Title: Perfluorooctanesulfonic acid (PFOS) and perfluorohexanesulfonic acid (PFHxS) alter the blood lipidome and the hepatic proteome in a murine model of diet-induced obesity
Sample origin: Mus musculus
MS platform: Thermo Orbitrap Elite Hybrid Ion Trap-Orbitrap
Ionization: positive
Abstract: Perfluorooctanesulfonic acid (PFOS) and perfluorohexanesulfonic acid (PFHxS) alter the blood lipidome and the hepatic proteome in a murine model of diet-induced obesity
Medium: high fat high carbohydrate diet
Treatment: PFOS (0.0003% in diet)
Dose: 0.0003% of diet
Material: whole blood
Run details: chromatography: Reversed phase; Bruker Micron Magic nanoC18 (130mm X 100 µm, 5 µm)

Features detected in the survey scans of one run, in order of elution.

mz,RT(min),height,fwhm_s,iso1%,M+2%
1171.274,43.03,1.7e3,40,-,-
538.161,43.03,1.7e3,32,-,-
656.122,43.03,1.6e3,34,-,-
381.298,43.17,1.3e3,63,-,-
409.115,43.31,2.7e3,41,-,-
821.552,43.31,1.9e3,24,-,-
369.337,43.39,3.6e3,99,-,-
597.590,43.39,2.0e3,49,-,-
778.027,43.39,1.9e3,21,-,-
423.363,43.39,1.8e3,52,-,-
803.158,43.39,1.7e3,31,-,-
1058.273,43.39,1.6e3,58,-,-
990.208,43.39,1.6e3,32,-,-
441.321,43.45,1.5e3,55,-,-
355.417,43.68,2.0e3,30,-,-
507.380,43.68,1.7e3,85,-,-
355.457,43.68,1.3e3,34,-,-
354.700,43.81,1.6e3,54,-,-
387.311,43.84,1.9e3,27,-,-
538.518,43.84,1.8e3,60,-,-
435.344,43.92,4.5e3,52,-,-
728.161,43.92,4.4e3,45,-,-
427.924,43.92,4.1e3,83,-,-
556.528,43.92,2.6e3,104,-,-
785.129,43.92,2.4e3,93,-,-
619.133,43.92,2.3e3,23,-,-
463.130,43.92,2.1e3,45,-,-
712.163,43.92,1.2e3,51,-,-
580.104,43.98,5.6e3,38,-,-
675.674,43.98,4.7e3,53,45,-
581.102,43.98,4.3e3,23,-,-
551.327,43.98,3.2e3,38,-,-
397.117,43.98,2.9e3,181,-,-
467.373,43.98,2.9e3,95,-,-
917.189,43.98,2.7e3,27,-,-
462.948,43.98,2.4e3,105,-,-
771.077,43.98,2.3e3,99,-,-
428.739,43.98,2.2e3,75,-,-
383.044,43.98,2.1e3,116,-,-
467.409,43.98,2.1e3,100,-,-
